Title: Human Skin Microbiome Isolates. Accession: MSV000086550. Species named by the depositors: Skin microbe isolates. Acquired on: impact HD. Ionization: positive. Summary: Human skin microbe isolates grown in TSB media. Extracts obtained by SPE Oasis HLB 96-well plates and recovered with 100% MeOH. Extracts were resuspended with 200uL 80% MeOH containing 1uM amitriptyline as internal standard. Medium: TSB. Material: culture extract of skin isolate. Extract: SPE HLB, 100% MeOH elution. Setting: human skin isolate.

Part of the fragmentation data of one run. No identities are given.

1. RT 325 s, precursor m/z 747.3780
(104.0218,20)  (129.0741,16)  (195.0628,17)  (197.1082,17)  (211.0594,36)  (258.0966,21)  (285.1280,17)  (307.0607,14)  (315.0950,18)  (353.1499,19)  (362.1085,14)  (371.1528,16)  (372.1704,13)  (489.2777,29)  (518.2816,33)  (519.2815,17)  (535.2906,14)  (537.2960,41)  (538.3080,18)  (567.2551,19)  (568.2853,24)  (569.2896,21)  (583.2489,22)  (584.2523,13)  (691.3061,15)  (730.3761,34)  (731.3881,21)  (747.3763,999)

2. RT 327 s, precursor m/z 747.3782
(86.0624,24)  (115.0577,22)  (129.0718,22)  (143.0536,25)  (171.0552,21)  (211.0645,22)  (291.0644,30)  (311.2850,22)  (370.1553,20)  (371.1920,21)  (449.1816,25)  (462.2203,21)  (467.1917,30)  (518.2778,27)  (537.3023,37)  (552.2513,19)  (568.2828,35)  (569.2927,26)  (691.3144,30)  (730.3682,35)  (747.3781,999)

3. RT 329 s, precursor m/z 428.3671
(86.0259,34)  (93.0358,33)  (95.0523,37)  (197.1098,32)  (309.2672,999)  (310.2644,138)  (311.2800,85)  (324.3159,39)  (339.2113,45)  (428.3615,117)

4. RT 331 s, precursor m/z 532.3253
(70.0288,44)  (102.0613,70)  (129.0736,73)  (136.0466,38)  (263.1253,72)  (311.2823,999)  (312.2849,264)  (313.2962,49)  (408.3407,68)  (529.3602,44)  (532.3257,134)

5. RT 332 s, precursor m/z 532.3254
(129.0744,260)  (155.0627,148)  (156.0522,159)  (169.1119,255)  (211.1258,152)  (263.1276,273)  (311.2812,999)  (312.2863,372)  (529.3665,298)

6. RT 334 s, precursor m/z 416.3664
(95.0544,28)  (246.9703,22)  (283.2491,777)  (284.2543,241)  (297.2657,999)  (298.2710,302)  (414.2869,34)  (416.3654,60)

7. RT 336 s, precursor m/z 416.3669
(81.0351,56)  (95.0277,49)  (119.0559,64)  (283.2495,999)  (284.2536,384)  (297.2638,914)  (298.2668,168)  (414.2795,69)  (416.3656,86)

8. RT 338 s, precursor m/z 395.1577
(394.2524,39)  (395.1566,999)

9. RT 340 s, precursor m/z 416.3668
(70.0284,25)  (88.0423,57)  (114.0611,104)  (132.0747,828)  (133.0774,71)  (150.0876,86)  (251.0304,56)  (283.2478,22)  (311.2821,999)  (312.2856,278)  (313.2886,30)  (416.3673,183)

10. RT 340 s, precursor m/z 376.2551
(86.0268,170)  (91.0221,38)  (98.0281,20)  (105.0401,22)  (117.0411,237)  (118.0457,23)  (119.0569,482)  (120.0590,41)  (129.0429,34)  (130.0510,28)  (131.0585,168)  (133.0742,31)  (143.0598,49)  (145.0754,999)  (146.0785,117)  (153.0131,25)  (157.0780,47)  (159.0928,449)  (160.0956,70)  (171.0937,35)  (185.1120,66)  (376.2528,36)

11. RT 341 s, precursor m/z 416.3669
(70.0291,27)  (88.0432,31)  (114.0612,76)  (132.0749,798)  (133.0792,87)  (150.0881,79)  (251.0290,39)  (311.2823,999)  (312.2861,322)  (313.2848,22)  (416.3677,185)

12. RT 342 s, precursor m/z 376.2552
(86.0263,165)  (91.0214,35)  (98.0291,26)  (117.0407,287)  (118.0447,32)  (119.0567,711)  (120.0596,62)  (129.0433,32)  (131.0586,117)  (132.0633,21)  (133.0736,28)  (143.0597,51)  (145.0753,999)  (146.0790,120)  (157.0771,37)  (159.0927,480)  (160.0966,63)  (185.1101,72)  (376.2552,41)

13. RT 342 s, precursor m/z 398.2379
(283.2502,51)  (398.2383,999)

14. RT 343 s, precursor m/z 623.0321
(245.9202,35)  (269.9229,43)  (287.9346,46)  (289.9312,71)  (290.9157,46)  (291.9248,41)  (311.9352,36)  (329.9479,36)  (331.9435,127)  (351.9495,82)  (353.9465,51)  (373.9555,48)  (393.9643,214)  (395.9614,38)  (413.9689,143)  (415.9661,134)  (455.9819,205)  (457.9790,68)  (475.9898,206)  (477.9846,408)  (478.9802,45)  (540.0040,999)  (541.0060,82)  (558.0143,314)  (559.0193,34)  (623.0321,767)

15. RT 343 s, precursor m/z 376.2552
(86.0270,159)  (91.0217,47)  (105.0390,23)  (117.0406,286)  (118.0441,29)  (119.0569,819)  (120.0610,69)  (129.0415,50)  (131.0577,229)  (132.0620,28)  (133.0741,28)  (145.0755,999)  (146.0799,73)  (148.9870,26)  (157.0774,51)  (159.0927,465)  (160.0968,87)  (171.0948,29)  (185.1096,70)  (190.1013,26)  (204.1555,35)  (249.1499,25)  (376.2561,60)

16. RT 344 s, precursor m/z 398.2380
(143.0578,39)  (283.2528,39)  (297.2647,57)  (398.2370,999)

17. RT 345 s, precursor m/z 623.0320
(125.9639,38)  (269.9232,47)  (287.9346,47)  (289.9291,68)  (290.9138,45)  (291.9247,43)  (309.9405,35)  (311.9363,43)  (329.9462,38)  (331.9435,129)  (333.9400,38)  (349.9535,37)  (351.9491,84)  (353.9460,48)  (373.9557,44)  (393.9632,211)  (395.9601,50)  (413.9703,135)  (415.9661,134)  (455.9812,203)  (457.9789,62)  (475.9890,222)  (477.9853,401)  (540.0043,999)  (541.0050,86)  (558.0156,304)  (620.4418,36)  (623.0314,788)

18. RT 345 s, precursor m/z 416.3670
(88.0413,38)  (114.0613,111)  (132.0749,869)  (133.0784,73)  (150.0867,58)  (311.2820,999)  (312.2856,253)  (313.2862,44)  (416.3668,160)

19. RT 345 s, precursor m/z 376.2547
(86.0267,114)  (87.0288,22)  (91.0225,28)  (98.0291,26)  (104.0333,22)  (106.0547,24)  (117.0407,293)  (119.0571,999)  (120.0594,108)  (130.9751,33)  (131.0589,202)  (133.0734,62)  (143.0594,24)  (145.0759,899)  (146.0788,169)  (157.0776,53)  (159.0930,415)  (160.0950,69)  (162.0794,27)  (171.0929,57)  (173.0730,37)  (173.1103,21)  (185.1138,31)  (187.1270,21)  (195.0655,27)  (204.1538,53)  (245.0453,27)  (376.2543,73)

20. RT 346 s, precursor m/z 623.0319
(125.9631,41)  (269.9220,54)  (287.9339,38)  (289.9307,77)  (290.9148,33)  (291.9247,34)  (311.9337,40)  (329.9463,44)  (331.9420,126)  (349.9531,36)  (351.9501,101)  (353.9467,54)  (373.9553,54)  (391.9671,35)  (393.9622,236)  (395.9586,44)  (411.9740,33)  (413.9694,163)  (415.9659,148)  (455.9818,210)  (457.9778,54)  (475.9894,253)  (477.9850,367)  (478.9801,36)  (540.0038,999)  (541.0056,86)  (558.0146,311)  (623.0311,774)

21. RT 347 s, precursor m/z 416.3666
(70.0313,36)  (81.0344,27)  (86.0636,27)  (88.0411,34)  (95.0546,38)  (109.0699,28)  (114.0613,174)  (132.0748,887)  (133.0791,73)  (150.0875,72)  (311.2818,999)  (312.2855,306)  (416.3685,159)

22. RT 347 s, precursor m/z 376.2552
(86.0263,174)  (91.0218,65)  (105.0382,66)  (117.0412,374)  (119.0571,737)  (120.0602,116)  (128.0341,46)  (129.0429,52)  (130.9735,48)  (131.0579,128)  (133.0744,183)  (138.9935,39)  (145.0383,50)  (145.0753,999)  (146.0786,195)  (157.0782,39)  (159.0936,373)  (160.0969,70)  (173.0764,71)  (173.1133,50)  (187.1250,81)  (190.1030,65)  (202.1034,64)  (204.1561,108)  (230.1354,71)  (245.0439,93)  (301.1147,79)  (376.2567,45)

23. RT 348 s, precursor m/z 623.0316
(125.9635,38)  (245.9210,35)  (269.9227,54)  (287.9344,51)  (289.9296,77)  (290.9133,46)  (291.9257,47)  (329.9474,42)  (331.9426,140)  (333.9375,46)  (351.9502,109)  (353.9460,52)  (373.9566,51)  (393.9626,243)  (395.9571,49)  (413.9695,150)  (415.9655,147)  (455.9819,207)  (457.9783,65)  (475.9890,251)  (477.9847,376)  (478.9815,44)  (540.0037,999)  (541.0054,110)  (558.0143,305)  (623.0318,780)

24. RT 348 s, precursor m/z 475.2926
(105.0025,36)  (195.0631,31)  (251.0303,999)  (252.0341,143)  (269.0419,33)  (307.0966,782)  (308.1009,171)  (309.1060,23)  (363.1624,556)  (364.1656,176)  (419.2249,44)

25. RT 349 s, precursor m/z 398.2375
(283.2495,140)  (398.2363,999)

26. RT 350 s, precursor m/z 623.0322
(125.9629,45)  (269.9229,41)  (287.9344,40)  (289.9307,69)  (290.9146,37)  (291.9264,54)  (329.9472,45)  (331.9435,139)  (333.9384,42)  (351.9505,90)  (352.9359,33)  (353.9465,46)  (373.9548,35)  (391.9657,37)  (393.9625,215)  (395.9599,41)  (413.9705,148)  (415.9669,128)  (455.9822,174)  (457.9766,65)  (475.9890,219)  (477.9850,375)  (478.9811,34)  (540.0035,999)  (541.0077,100)  (558.0146,323)  (559.0174,34)  (623.0316,754)

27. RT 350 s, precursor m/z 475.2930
(147.0931,29)  (251.0308,999)  (252.0334,166)  (269.0435,29)  (307.0975,901)  (308.0999,227)  (325.1065,36)  (363.1622,599)  (364.1655,175)  (365.1668,21)  (419.2254,23)

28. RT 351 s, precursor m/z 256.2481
(71.0501,15)  (74.0244,21)  (81.0352,13)  (83.0510,22)  (88.0421,127)  (91.0230,13)  (100.0428,24)  (102.0606,72)  (114.0610,16)  (116.0775,47)  (130.0954,36)  (144.1120,25)  (158.1281,12)  (166.9975,13)  (172.1457,11)  (186.1653,21)  (256.2476,999)

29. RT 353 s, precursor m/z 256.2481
(74.0234,28)  (83.0503,31)  (86.0260,23)  (88.0439,113)  (102.0603,127)  (116.0791,23)  (130.0964,29)  (132.0575,23)  (158.1293,25)  (256.2474,999)

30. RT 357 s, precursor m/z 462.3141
(149.1054,25)  (225.0222,25)  (300.0471,26)  (350.1815,154)  (419.2216,24)  (459.3520,24)  (462.3130,999)

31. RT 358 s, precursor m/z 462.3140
(225.0262,31)  (350.1858,203)  (351.1856,69)  (381.2888,29)  (403.3095,26)  (460.3547,28)  (462.3141,999)

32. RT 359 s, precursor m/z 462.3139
(171.1133,48)  (225.0217,33)  (350.1804,182)  (351.1865,39)  (459.3534,54)  (462.3141,999)

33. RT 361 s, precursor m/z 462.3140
(211.1262,43)  (225.0248,39)  (299.0457,89)  (350.1861,227)  (351.1890,41)  (459.3507,55)  (462.3138,999)

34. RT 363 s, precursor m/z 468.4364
(123.0900,56)  (311.2830,659)  (312.2893,184)  (328.3076,111)  (329.3150,42)  (368.3443,999)  (369.3476,223)  (468.4347,281)

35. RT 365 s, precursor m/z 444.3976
(84.0469,31)  (85.0695,21)  (97.0696,32)  (311.2821,999)  (312.2858,260)  (313.2915,39)  (325.2988,100)  (444.3981,65)

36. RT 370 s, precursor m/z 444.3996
(132.0758,64)  (173.1083,54)  (178.8777,62)  (188.9000,59)  (284.0731,58)  (301.1002,68)  (311.2824,999)  (312.2851,258)  (339.3134,245)  (340.3108,55)  (444.4028,88)

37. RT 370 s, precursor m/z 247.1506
(83.0265,67)  (98.0296,117)  (103.0209,43)  (107.0287,72)  (120.0528,306)  (124.0593,999)  (125.0599,69)  (148.0623,221)  (153.0388,45)  (154.0491,293)  (155.0557,42)  (165.0903,95)  (172.0918,48)

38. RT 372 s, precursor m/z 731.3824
(194.9802,12)  (195.0648,15)  (196.0665,5)  (211.0602,25)  (299.0995,7)  (372.1652,6)  (464.2306,7)  (481.2392,5)  (504.2639,7)  (511.1928,8)  (520.2966,82)  (521.2994,34)  (522.3011,9)  (537.2959,7)  (537.4848,6)  (567.2649,6)  (658.3183,11)  (675.3158,48)  (676.3209,21)  (677.3253,12)  (714.3787,90)  (715.3820,34)  (716.3796,13)  (717.3770,5)  (731.3817,999)

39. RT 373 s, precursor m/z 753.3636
(360.1815,32)  (558.2736,22)  (579.5352,27)  (580.5265,11)  (736.3723,12)  (753.3652,999)

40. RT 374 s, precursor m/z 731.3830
(145.0730,7)  (194.9847,32)  (195.0641,25)  (211.0596,22)  (212.0675,7)  (464.2392,13)  (481.2445,6)  (519.2581,11)  (520.2988,62)  (521.3022,13)  (522.3040,8)  (537.3024,7)  (537.4891,10)  (567.2496,8)  (658.3168,21)  (659.3227,12)  (675.3225,47)  (676.3295,12)  (677.3208,10)  (714.3788,80)  (715.3833,26)  (716.3781,14)  (731.3816,999)

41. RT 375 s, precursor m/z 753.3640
(263.1213,25)  (296.1864,20)  (360.1808,57)  (361.1829,25)  (558.2781,28)  (565.5192,26)  (579.5375,35)  (753.3654,999)

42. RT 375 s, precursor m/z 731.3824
(145.0736,12)  (194.9825,51)  (195.0614,18)  (211.0601,23)  (326.1562,11)  (520.2992,78)  (521.3071,27)  (537.4862,13)  (538.4916,9)  (644.0123,10)  (658.3118,12)  (675.3194,44)  (676.3176,25)  (677.3184,11)  (714.3773,103)  (715.3893,32)  (716.3800,21)  (717.3827,10)  (731.3823,999)

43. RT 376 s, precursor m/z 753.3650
(360.1853,82)  (579.5346,129)  (580.5370,68)  (753.3641,999)

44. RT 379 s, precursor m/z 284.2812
(69.0342,17)  (74.0238,23)  (88.0422,107)  (93.0361,11)  (97.0696,12)  (102.0605,101)  (109.0716,18)  (114.0602,16)  (116.0786,57)  (125.0665,17)  (130.0930,34)  (134.0686,14)  (144.1145,20)  (186.1621,24)  (214.1990,10)  (282.2050,11)  (284.2809,999)

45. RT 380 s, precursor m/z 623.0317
(125.9643,43)  (269.9217,46)  (287.9351,44)  (289.9293,90)  (290.9143,55)  (291.9252,60)  (311.9345,43)  (329.9473,41)  (331.9428,128)  (333.9366,41)  (351.9507,103)  (353.9468,45)  (373.9548,42)  (391.9669,35)  (393.9619,257)  (395.9582,45)  (411.9736,35)  (413.9697,157)  (415.9666,140)  (455.9825,215)  (457.9786,64)  (475.9894,227)  (477.9846,372)  (478.9811,36)  (540.0032,999)  (541.0061,107)  (558.0144,333)  (623.0311,755)

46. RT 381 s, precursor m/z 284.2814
(88.0426,111)  (93.0379,45)  (97.0699,44)  (102.0590,68)  (114.0644,47)  (116.0779,49)  (284.2808,999)

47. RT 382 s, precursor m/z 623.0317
(125.9636,49)  (269.9230,55)  (287.9333,42)  (289.9297,79)  (290.9136,61)  (291.9250,37)  (311.9362,39)  (329.9481,46)  (331.9430,113)  (333.9385,45)  (351.9500,92)  (352.9362,35)  (353.9464,38)  (373.9558,38)  (391.9672,38)  (393.9632,254)  (395.9584,46)  (413.9693,161)  (415.9662,135)  (455.9816,196)  (457.9781,65)  (475.9882,251)  (477.9851,364)  (478.9835,38)  (540.0037,999)  (541.0053,93)  (558.0156,316)  (623.0317,757)

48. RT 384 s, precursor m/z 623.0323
(125.9638,46)  (269.9227,53)  (287.9343,44)  (289.9301,73)  (290.9139,41)  (291.9248,41)  (309.9377,43)  (311.9348,39)  (329.9480,41)  (331.9431,129)  (333.9392,41)  (351.9507,93)  (352.9362,37)  (353.9458,53)  (373.9558,45)  (393.9630,242)  (395.9607,48)  (413.9698,145)  (415.9651,138)  (455.9826,196)  (457.9783,67)  (475.9895,250)  (477.9855,370)  (478.9840,42)  (540.0034,999)  (541.0050,100)  (558.0146,310)  (623.0320,751)

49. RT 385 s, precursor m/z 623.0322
(125.9637,44)  (269.9230,61)  (274.9175,38)  (287.9337,47)  (289.9295,84)  (290.9138,51)  (291.9255,51)  (309.9401,37)  (329.9491,39)  (331.9429,149)  (333.9386,50)  (349.9540,40)  (351.9503,107)  (353.9462,51)  (373.9570,55)  (393.9625,257)  (395.9606,53)  (413.9700,149)  (415.9660,154)  (455.9815,212)  (457.9790,77)  (475.9897,250)  (477.9844,398)  (478.9845,38)  (540.0039,999)  (541.0056,91)  (558.0150,333)  (623.0322,754)

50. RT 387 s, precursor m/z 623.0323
(125.9636,40)  (269.9229,52)  (274.9172,38)  (287.9346,50)  (289.9297,83)  (290.9134,39)  (291.9249,42)  (329.9467,49)  (331.9425,145)  (333.9402,43)  (349.9549,37)  (351.9500,103)  (352.9348,38)  (353.9466,49)  (373.9563,50)  (393.9633,249)  (395.9591,46)  (413.9700,171)  (415.9661,132)  (455.9815,221)  (457.9777,81)  (475.9895,259)  (477.9842,414)  (478.9851,38)  (540.0042,999)  (541.0070,96)  (558.0152,310)  (623.0322,731)

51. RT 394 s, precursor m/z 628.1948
(73.0110,133)  (149.0207,72)  (167.0342,98)  (207.0124,54)  (223.0456,550)  (224.0469,128)  (225.0247,386)  (226.0266,89)  (266.9849,176)  (281.0381,142)  (284.9964,544)  (285.9966,187)  (286.9937,130)  (299.0477,626)  (300.0500,192)  (301.0506,112)  (341.0093,67)  (355.0599,999)  (356.0617,394)  (357.0590,286)  (358.0609,73)  (359.0183,291)  (360.0198,116)  (361.0146,76)  (371.0922,106)  (373.0782,67)  (429.0812,84)  (625.0316,112)
